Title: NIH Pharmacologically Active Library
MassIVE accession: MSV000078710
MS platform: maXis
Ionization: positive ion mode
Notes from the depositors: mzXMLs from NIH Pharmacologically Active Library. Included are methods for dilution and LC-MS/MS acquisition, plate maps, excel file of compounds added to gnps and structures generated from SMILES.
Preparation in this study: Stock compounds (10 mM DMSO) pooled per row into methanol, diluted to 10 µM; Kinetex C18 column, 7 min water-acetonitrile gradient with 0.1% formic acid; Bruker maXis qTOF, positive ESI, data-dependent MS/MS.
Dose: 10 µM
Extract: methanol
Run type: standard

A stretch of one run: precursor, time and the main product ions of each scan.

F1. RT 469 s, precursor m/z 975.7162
Mass = 226.961 311.206 313.235 315.110 315.138 316.262 316.315 439.194 495.265 496.270 551.321 607.391 608.407 609.412 657.423 663.453 664.455 675.458 676.461 677.464 685.434 713.510
norm. int. = 28 24 47 39 25 45 26 31 100 42 54 58 32 25 26 49 48 43 34 29 38 36

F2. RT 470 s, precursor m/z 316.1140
Mass = 60.001 107.052 115.061 119.086 123.082 126.012 141.032 142.031 154.014 169.094 184.890 190.955 197.080 215.032 260.058 262.059 265.121 273.153 300.088 300.232 301.235 316.114
norm. int. = 42 62 42 67 86 56 38 51 98 48 42 49 78 39 100 50 39 38 49 42 66 82

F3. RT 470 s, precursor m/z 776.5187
Mass = 73.936 114.091 171.145 196.990 311.199 383.141 385.154 439.203 439.274 440.205 495.263 496.267 497.260 551.326 552.338 553.345 607.388 608.397 609.406 663.449 664.437 664.467
norm. int. = 10 32 11 9 10 25 9 48 9 11 100 29 16 84 28 10 80 13 10 30 20 9

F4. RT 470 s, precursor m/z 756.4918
Mass = 57.928 92.028 93.056 94.065 95.069 331.191 440.226 536.289 551.341 586.882 607.401 648.419 662.451 685.432 686.430 687.437 691.907 692.406 696.335 722.376 752.783 754.018
norm. int. = 18 20 15 51 16 17 18 17 21 16 16 40 16 90 100 39 17 15 16 29 18 15

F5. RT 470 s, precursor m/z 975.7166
Mass = 155.858 184.122 204.110 208.116 239.166 243.945 250.123 258.148 297.210 309.127 311.235 312.117 312.262 316.264 317.264 495.267 496.304 551.341 607.386 608.375 656.251 657.462
norm. int. = 4 4 5 5 6 6 4 4 4 10 5 5 6 100 17 6 5 6 5 9 5 5

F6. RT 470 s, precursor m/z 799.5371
Mass = 118.080 119.075 121.086 134.096 135.101 136.112 137.108 138.109 138.137 139.048 140.142 175.136 327.092 439.191 440.205 495.260 551.321 663.460 685.439 686.446 695.443 796.562
norm. int. = 5 5 5 8 5 100 25 5 5 5 5 5 6 5 4 5 5 5 11 7 5 6

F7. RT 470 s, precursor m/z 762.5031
Mass = 102.128 136.123 383.137 439.149 439.204 440.208 495.266 495.453 496.263 497.273 511.337 551.330 552.317 607.384 608.260 608.403 609.391 654.906 663.447 685.434 725.362 758.023
norm. int. = 28 33 54 32 100 32 95 35 65 42 31 63 63 49 42 78 28 28 38 69 32 37

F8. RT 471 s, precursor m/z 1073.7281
Mass = 133.977 170.968 222.180 270.200 394.261 407.302 408.339 411.251 411.303 412.310 412.372 413.283 415.302 416.878 440.209 495.281 682.960 685.448 686.438 687.430 781.531 1034.484
norm. int. = 10 8 10 9 9 10 9 11 100 30 14 24 11 9 9 9 9 22 19 15 10 10

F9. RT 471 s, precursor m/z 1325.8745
Mass = 439.202 440.209 495.265 496.268 497.271 551.326 552.331 553.335 607.391 608.393 609.392 663.453 664.455 665.459 666.466
norm. int. = 13 4 66 18 6 67 30 6 74 32 7 100 48 11 3

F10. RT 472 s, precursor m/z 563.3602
Mass = 159.902 230.145 231.042 237.939 241.193 287.168 298.169 311.298 391.012 396.145 403.252 405.309 456.289 496.273 515.916 518.201 521.759 536.644 558.336 560.387 561.405 561.534
norm. int. = 28 28 22 21 21 22 28 31 26 24 26 28 25 29 25 21 22 25 22 40 100 22

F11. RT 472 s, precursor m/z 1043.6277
Mass = 381.923 382.343 383.277 384.276 385.292 591.369 608.247 647.422 648.417 664.308 665.307 691.412 691.914 692.417 692.921 693.412 693.921 694.908 694.982 704.339 720.392 1003.640
norm. int. = 15 17 42 18 19 18 22 48 42 20 18 100 86 89 97 37 16 17 15 24 32 22

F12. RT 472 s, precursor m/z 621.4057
Mass = 95.085 112.999 126.133 155.005 155.084 170.947 235.126 279.143 285.161 287.141 313.197 361.290 378.229 399.269 481.950 487.331 562.365 611.938 615.814 617.786 618.432 619.452
norm. int. = 57 69 70 54 52 69 59 80 69 69 56 59 61 90 75 74 67 67 69 59 100 54

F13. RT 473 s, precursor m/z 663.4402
Mass = 251.047 307.109 327.078 328.082 383.140 384.143 439.202 440.207 441.205 495.266 496.269 497.270 551.328 552.331 553.335 607.390 608.392
norm. int. = 4 5 24 5 54 14 68 19 3 100 28 5 43 18 4 11 7

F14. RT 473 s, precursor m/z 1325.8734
Mass = 383.143 439.202 440.206 495.264 496.268 497.272 551.327 552.331 553.336 607.390 608.393 609.396 663.453 664.457 665.461
norm. int. = 3 14 4 74 21 4 68 25 7 70 30 6 100 44 9

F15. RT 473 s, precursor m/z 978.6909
Mass = 102.091 142.943 196.067 258.125 311.245 313.232 314.216 316.263 317.264 317.304 318.311 319.330 320.128 320.267 604.359 607.402 663.461 687.451 734.535 975.734 976.715 976.755
norm. int. = 16 16 15 17 17 44 17 100 46 16 22 16 16 17 17 18 24 18 16 71 17 26

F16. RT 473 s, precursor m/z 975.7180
Mass = 166.092 214.140 237.120 309.131 311.206 312.191 312.233 313.158 313.227 314.107 314.246 316.262 317.268 466.094 495.264 505.328 551.308 607.383 675.454 685.438 686.417 898.486
norm. int. = 21 22 21 46 34 22 36 34 50 23 49 100 28 22 44 23 34 27 39 26 36 29

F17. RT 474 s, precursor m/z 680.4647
Mass = 307.112 327.077 363.172 383.140 384.146 439.203 440.206 441.210 495.264 496.269 497.266 551.327 552.330 553.336 607.390 608.393 609.402 663.448 664.456
norm. int. = 7 15 4 31 8 70 22 6 100 28 5 68 26 8 44 31 7 13 7

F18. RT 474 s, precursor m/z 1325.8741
Mass = 439.203 440.208 495.265 496.268 497.270 551.326 552.330 553.332 607.389 608.392 609.395 663.453 664.455 665.458
norm. int. = 11 3 65 22 4 70 29 5 70 29 6 100 40 8

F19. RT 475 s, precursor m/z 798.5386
Mass = 83.926 113.136 132.080 133.079 134.090 136.021 136.112 136.138 137.108 439.200 441.212 445.256 467.298 495.269 496.267 551.329 552.330 685.442 686.430 795.534 796.550 798.532
norm. int. = 5 5 10 7 8 5 100 8 26 6 5 5 5 12 5 6 6 18 6 13 5 6

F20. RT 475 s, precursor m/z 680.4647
Mass = 147.117 251.043 307.106 327.079 328.083 383.140 384.144 439.203 440.207 495.264 496.267 497.272 551.328 552.328 553.340 554.335 607.389 608.392 609.397 663.452 664.444 680.458
norm. int. = 4 5 6 9 4 45 8 66 15 100 44 11 72 27 6 5 48 19 6 16 5 5

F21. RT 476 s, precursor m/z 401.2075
Mass = 91.055 107.082 187.067 191.144 215.035 223.014 223.033 225.079 227.066 249.045 253.053 261.073 262.050 264.034 265.042 278.076 281.076 328.033 328.148 345.666 352.676 362.085
norm. int. = 46 84 65 66 47 79 62 55 56 50 58 48 100 70 76 81 49 45 52 49 79 64

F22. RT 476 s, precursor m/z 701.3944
Mass = 177.091 183.213 212.025 255.109 271.127 339.838 359.050 455.176 495.249 509.768 517.988 569.358 589.299 595.258 608.005 645.368 662.453 682.882 685.440 691.936 698.949 701.404
norm. int. = 41 47 39 55 39 44 50 40 38 43 40 42 48 39 40 100 69 44 60 40 41 64

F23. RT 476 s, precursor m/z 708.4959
Mass = 119.090 307.056 327.063 363.180 374.830 383.136 386.112 439.204 440.217 495.263 496.270 551.317 552.225 552.331 578.345 607.390 609.395 647.410 648.466 664.438 669.447 687.470
norm. int. = 24 21 19 21 19 59 21 68 27 100 35 82 20 28 21 38 21 26 25 25 26 39

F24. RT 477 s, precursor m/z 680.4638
Mass = 251.047 307.108 327.071 383.141 384.143 439.202 440.205 441.211 495.265 496.269 497.269 551.326 552.331 553.333 607.391 608.392 663.453 664.451 680.459
norm. int. = 4 6 10 33 5 91 19 5 100 32 5 50 21 4 24 12 9 3 4

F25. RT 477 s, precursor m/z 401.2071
Mass = 131.085 147.114 184.985 191.139 208.043 219.040 222.018 248.000 258.060 262.054 264.042 266.024 321.690 325.148 331.040 342.016 344.669 352.680 353.677 354.670 375.180 398.331
norm. int. = 53 37 32 100 58 37 56 34 32 36 65 48 32 41 38 50 48 46 32 40 34 33

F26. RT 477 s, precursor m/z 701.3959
Mass = 121.086 161.937 193.162 213.127 321.190 341.013 355.225 356.246 385.232 389.195 437.782 455.303 514.226 531.373 554.355 589.311 607.384 645.368 683.433 685.444 699.464 701.405
norm. int. = 38 34 32 33 38 25 30 25 32 25 27 40 32 30 38 52 27 46 34 34 40 100

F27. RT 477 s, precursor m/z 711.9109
Mass = 60.968 187.143 255.138 318.794 366.206 424.217 439.197 440.206 488.319 495.262 496.259 518.233 551.334 552.329 607.389 608.399 647.423 648.438 670.471 687.475 688.482 692.391
norm. int. = 25 28 28 25 29 29 38 36 26 100 52 29 71 59 79 44 83 36 26 31 26 27

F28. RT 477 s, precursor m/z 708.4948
Mass = 162.137 292.322 330.090 363.169 383.135 384.133 439.201 440.210 495.264 497.264 551.325 552.330 591.994 607.390 609.365 647.404 648.418 650.274 663.446 687.472 705.515 706.465
norm. int. = 19 22 20 21 33 30 54 32 100 26 55 37 18 75 19 35 22 22 43 30 28 22

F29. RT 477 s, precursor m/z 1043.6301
Mass = 107.086 336.323 383.204 383.302 647.420 648.298 648.428 649.425 663.463 685.553 691.416 691.912 692.417 692.911 693.419 693.917 694.393 720.372 720.700 722.382 723.380 752.370
norm. int. = 10 13 11 12 40 13 10 17 12 10 100 56 73 71 41 14 13 16 10 15 11 11

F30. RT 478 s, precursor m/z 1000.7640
Mass = 221.791 337.305 338.339 339.340 340.340 341.120 342.264 429.076 439.206 439.266 492.096 495.266 496.268 497.205 551.330 552.329 607.389 608.394 663.450 664.458 664.515 685.418
norm. int. = 14 12 100 20 12 19 16 16 14 13 14 87 26 14 41 32 77 27 56 21 17 18

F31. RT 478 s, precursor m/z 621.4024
Mass = 171.064 224.942 306.192 370.890 383.129 399.133 401.232 411.146 455.197 510.275 530.309 549.352 554.135 556.414 557.570 577.340 618.438 618.488 619.167 619.409 619.477 619.538
norm. int. = 72 85 72 70 77 74 100 89 70 77 75 85 85 77 68 60 87 87 83 72 87 60

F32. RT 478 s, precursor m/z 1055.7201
Mass = 393.296 394.299 395.306 685.432 686.436 687.436 688.459
norm. int. = 63 18 4 100 52 10 3

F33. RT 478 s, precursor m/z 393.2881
Mass = 72.994 85.941 95.896 112.087 112.956 121.025 126.867 138.127 148.949 148.993 149.022 150.026 167.032 189.065 198.995 262.244 269.024 293.107 295.237 306.146 343.041 393.291
norm. int. = 8 10 8 7 7 24 8 9 9 11 100 10 7 7 8 11 9 8 10 8 7 8

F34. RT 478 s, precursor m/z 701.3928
Mass = 177.085 268.003 285.006 358.209 435.656 495.263 498.288 515.422 552.308 589.296 645.380 647.375 650.471 671.394 674.916 683.427 685.380 685.417 691.925 699.395 699.482 701.400
norm. int. = 38 39 29 32 38 29 37 31 34 48 43 34 28 38 39 31 34 45 50 38 38 100

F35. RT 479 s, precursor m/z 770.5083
Mass = 50.987 74.953 107.970 108.081 109.078 110.075 219.175 438.279 439.212 495.268 496.267 551.327 607.381 685.419 686.435 701.966 726.366 727.378 728.382 746.978 767.996 768.504
norm. int. = 13 11 12 100 66 12 12 21 15 20 18 21 13 25 15 12 14 24 20 11 12 11

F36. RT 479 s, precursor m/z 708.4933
Mass = 251.035 255.160 327.076 375.724 383.133 439.196 440.206 441.187 480.260 495.262 496.270 497.293 551.333 591.360 607.377 647.415 657.822 663.442 664.419 687.489 691.925 696.303
norm. int. = 37 24 31 26 35 50 53 24 30 100 52 30 78 37 61 70 25 26 34 27 27 25

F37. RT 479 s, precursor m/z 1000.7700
Mass = 150.134 336.219 337.102 338.338 342.276 359.034 439.200 455.248 495.266 496.265 527.448 551.328 552.327 607.387 608.379 663.457 664.450 677.400 685.088 685.409 685.453 686.455
norm. int. = 17 22 28 100 19 19 19 18 98 24 19 61 30 85 25 73 52 17 17 23 18 32

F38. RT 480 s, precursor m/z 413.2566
Mass = 121.105 124.113 147.116 171.001 178.029 189.013 189.166 200.151 204.149 211.022 217.018 256.210 277.141 283.928 287.029 301.140 316.039 337.867 377.218 394.261 411.255 413.253
norm. int. = 45 45 48 97 40 53 38 38 48 34 39 44 50 49 44 100 42 37 42 44 59 66

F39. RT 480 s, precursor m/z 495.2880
Mass = 146.092 163.145 172.122 175.015 175.853 236.875 240.963 242.839 268.042 270.920 278.179 314.819 352.368 398.390 413.293 463.875 472.713 477.211 477.437 490.265 493.235 493.313
norm. int. = 62 66 100 71 66 69 66 60 64 72 72 86 76 74 78 79 78 88 74 66 64 72

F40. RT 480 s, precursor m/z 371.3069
Mass = 75.011 91.075 101.061 111.046 112.051 129.055 131.847 133.100 148.090 161.130 184.084 186.091 217.100 219.164 226.152 328.209 329.212 352.244 368.433 369.186 369.232 369.419
norm. int. = 19 19 100 55 17 18 12 17 23 19 16 14 12 20 12 15 15 14 10 13 3 14

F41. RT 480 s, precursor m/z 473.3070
Mass = 102.948 112.901 117.904 133.095 146.882 150.093 155.022 173.035 236.143 249.067 250.069 305.129 306.133 306.175 307.108 307.131 351.229 361.191 362.193 364.185 418.261 471.352
norm. int. = 12 12 12 11 10 11 10 19 13 100 16 51 10 10 16 13 10 70 34 10 11 11

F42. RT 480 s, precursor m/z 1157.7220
Mass = 253.065 255.217 256.229 321.347 471.956 473.304 475.304 480.390 491.380 493.312 495.296 495.386 495.421 495.466 496.300 497.302 497.388 683.681 685.431 686.438 687.440 705.461
norm. int. = 3 3 3 3 4 3 4 4 3 4 100 4 3 3 38 10 4 3 79 46 10 3

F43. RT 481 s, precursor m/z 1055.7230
Mass = 149.023 393.296 394.300 685.434 686.437 687.439 688.450
norm. int. = 6 55 13 100 52 9 3

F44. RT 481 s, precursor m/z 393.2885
Mass = 114.106 120.084 121.029 122.967 144.150 148.837 149.023 150.029 151.030 157.091 158.118 161.138 187.004 191.184 195.949 213.002 214.046 231.187 281.165 285.164 305.057 368.211
norm. int. = 4 4 10 4 3 5 100 13 4 6 3 5 4 5 4 4 3 3 3 5 3 4

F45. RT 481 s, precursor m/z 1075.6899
Mass = 301.139 413.265 414.268 415.300 685.433 686.436 687.439
norm. int. = 5 32 8 4 100 38 7

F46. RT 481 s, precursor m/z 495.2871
Mass = 109.100 121.103 145.097 148.117 190.878 201.084 204.975 215.800 229.194 247.110 249.790 268.022 318.793 336.807 351.296 353.976 395.792 404.863 475.344 475.417 493.300 493.362
norm. int. = 44 55 68 61 45 47 49 56 58 64 48 51 81 49 66 57 51 71 47 52 71 100

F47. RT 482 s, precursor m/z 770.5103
Mass = 60.956 84.955 108.080 109.077 110.058 441.274 476.255 495.266 496.283 528.198 552.397 607.389 608.401 648.949 663.461 685.438 686.448 715.467 726.391 727.384 736.451 770.506
norm. int. = 9 11 100 46 8 8 9 22 11 8 8 17 8 10 8 16 27 9 10 10 8 10

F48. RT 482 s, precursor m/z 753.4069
Mass = 94.063 99.079 453.275 475.352 479.236 495.263 547.329 551.329 552.318 563.327 603.390 647.451 648.426 663.451 668.385 685.432 686.433 687.441 692.404 701.228 749.711 750.016
norm. int. = 30 12 11 11 12 16 11 19 13 12 12 11 16 14 12 100 63 19 14 13 12 13

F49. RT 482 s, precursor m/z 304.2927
Mass = 91.058 107.070 131.904 159.065 159.153 168.081 178.154 181.011 185.120 197.116 200.108 212.235 212.802 213.153 217.036 230.090 237.145 244.125 256.153 261.239 262.134 288.231
norm. int. = 60 39 41 9 60 26 34 34 29 25 27 100 10 35 36 34 25 16 50 12 31 30

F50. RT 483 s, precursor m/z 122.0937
Mass = 106.066 107.072 107.075 108.075 120.078 122.091
norm. int. = 100 17 62 31 34 12

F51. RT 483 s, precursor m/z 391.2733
Mass = 64.985 78.002 118.104 121.033 132.871 149.024 150.024 156.087 172.057 175.128 176.985 181.099 224.071 275.160 279.159 287.043 305.047 315.173 317.179 321.091 322.197 334.193
norm. int. = 21 23 17 30 19 100 20 19 16 19 15 19 16 20 25 20 18 17 16 20 23 21

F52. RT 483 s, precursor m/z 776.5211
Mass = 57.034 114.092 116.109 275.834 328.083 383.142 384.146 439.200 440.198 444.357 495.265 496.264 551.329 552.337 607.388 608.388 663.452 664.461 707.472 744.494 773.406 776.515
norm. int. = 17 87 18 18 21 27 17 48 23 22 100 29 62 45 50 38 21 29 18 22 18 17

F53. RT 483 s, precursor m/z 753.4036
Mass = 94.063 94.078 129.984 146.913 157.121 185.009 279.160 413.265 508.806 526.283 592.251 648.400 666.170 685.433 686.440 687.437 691.423 692.420 692.543 693.141 749.537 751.004
norm. int. = 30 9 10 8 8 9 13 10 11 9 8 10 8 100 32 11 8 9 10 11 8 8

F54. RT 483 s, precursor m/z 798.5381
Mass = 108.086 131.060 134.096 136.022 136.112 137.107 202.067 257.275 348.167 439.202 440.197 466.320 467.312 496.291 523.037 551.334 607.401 627.914 685.439 775.361 795.538 796.941
norm. int. = 7 8 11 12 100 10 7 7 9 8 7 7 11 8 7 8 7 7 11 7 9 7

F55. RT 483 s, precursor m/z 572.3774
Mass = 114.088 114.104 133.841 163.148 174.128 202.124 203.121 212.109 221.107 248.132 251.158 267.150 317.174 400.249 401.253 460.273 461.269 512.361 513.359 569.499 570.315 570.382
norm. int. = 72 27 35 30 43 73 77 30 51 100 28 30 28 87 42 68 32 76 35 38 29 28

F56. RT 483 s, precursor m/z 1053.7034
Mass = 108.079 149.026 174.073 281.172 319.288 387.242 388.132 388.175 389.338 391.284 392.292 393.290 395.159 395.278 396.173 425.271 551.332 595.486 597.484 685.434 686.432 688.436
norm. int. = 11 17 11 10 10 10 11 11 17 34 15 17 15 10 11 10 11 11 10 100 61 11

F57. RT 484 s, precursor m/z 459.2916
Mass = 95.049 141.010 147.116 159.021 235.052 236.056 291.115 292.119 347.176 348.179
norm. int. = 6 7 7 4 100 15 81 12 40 16

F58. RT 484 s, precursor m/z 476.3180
Mass = 75.973 103.877 124.895 141.008 147.116 159.017 165.838 218.272 235.052 236.053 237.058 291.113 292.115 293.118 347.175 348.176 348.303 349.189 403.238 404.244 473.339 473.374
norm. int. = 4 4 4 5 6 5 4 4 81 17 5 93 17 6 100 30 4 4 8 6 5 5

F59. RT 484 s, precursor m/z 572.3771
Mass = 78.028 114.091 119.088 174.000 192.137 197.966 202.126 205.120 243.116 248.132 266.142 291.113 303.974 318.165 319.167 346.356 347.179 348.178 400.249 512.381 531.345 569.494
norm. int. = 12 100 12 12 10 11 11 11 10 21 10 19 11 11 11 14 13 13 14 18 12 17

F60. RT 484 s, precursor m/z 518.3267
Mass = 147.115 235.051 236.053 291.113 292.120 347.176 348.178 403.238 481.282
norm. int. = 3 47 10 42 7 61 8 5 100

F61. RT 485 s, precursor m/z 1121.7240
Mass = 347.171 383.135 439.202 440.202 459.360 460.365 461.391 463.258 495.265 496.267 497.263 551.328 552.331 553.328 602.227 607.387 607.465 608.395 609.399 663.451 664.453 665.450
norm. int. = 8 6 21 11 5 5 5 4 86 33 5 63 28 5 5 76 5 54 9 100 37 21

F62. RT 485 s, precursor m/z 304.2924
Mass = 91.055 122.095 165.884 172.115 188.141 212.235 213.247 234.120 248.107 248.172 251.858 257.036 259.130 272.206
norm. int. = 38 25 6 27 18 100 23 20 19 23 14 18 23 16

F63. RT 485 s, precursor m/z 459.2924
Mass = 95.049 141.008 147.115 159.020 235.051 236.055 291.113 292.117 347.176 348.179 349.183
norm. int. = 5 6 10 7 100 11 71 13 44 13 3
